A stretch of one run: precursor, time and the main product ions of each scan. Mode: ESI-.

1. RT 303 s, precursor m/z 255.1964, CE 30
255.1614 1
255.2001 4
255.2327 100

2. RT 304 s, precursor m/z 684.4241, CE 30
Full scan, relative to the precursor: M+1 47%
333.7224 95
367.6949 100
427.0392 95
440.7863 95

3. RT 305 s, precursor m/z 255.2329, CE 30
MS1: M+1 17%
255.1616 1
255.2007 4
255.2328 100
255.2867 1
255.3039 1

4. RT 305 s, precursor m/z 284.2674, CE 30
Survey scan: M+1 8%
59.0138 11
67.2093 6
77.0545 6
284.2674 100

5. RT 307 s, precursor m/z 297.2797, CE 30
179.9759 8
297.2812 100

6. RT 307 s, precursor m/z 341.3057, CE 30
59.0139 22
77.9328 14
79.9366 15
87.0087 16
181.8063 14
248.1749 13
295.3019 14
332.3728 17
341.3097 100

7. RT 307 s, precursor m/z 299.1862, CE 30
59.0139 44
67.0838 22
87.0086 43
217.0042 100
299.1886 79

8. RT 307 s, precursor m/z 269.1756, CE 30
55.9786 33
269.1766 100

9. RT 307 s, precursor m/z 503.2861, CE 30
59.0138 100
69.9554 35
178.8172 41

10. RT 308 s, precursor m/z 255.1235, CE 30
255.1626 1
255.2004 4
255.2329 100
255.3036 1

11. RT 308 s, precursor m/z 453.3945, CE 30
64.5293 12
75.8988 11
82.7323 10
107.4354 10
124.0542 11
165.5465 9
358.4904 9
453.3996 100

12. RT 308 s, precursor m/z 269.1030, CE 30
105.9354 100

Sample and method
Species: Caenorhabditis elegans
Mass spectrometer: Thermo Orbitrap ID-X Tribrid
Study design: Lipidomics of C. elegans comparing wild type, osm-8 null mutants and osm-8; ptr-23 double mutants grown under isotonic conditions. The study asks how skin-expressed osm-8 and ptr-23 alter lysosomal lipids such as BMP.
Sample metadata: medium: NGM plates with OP50, 51 mM NaCl; method: negative mode lipidomics, C18; material: whole worms (day 1 adults); time: day 1 adult; genotype: osm-8(dr170) ptr-23(dr180) double mutant
Title: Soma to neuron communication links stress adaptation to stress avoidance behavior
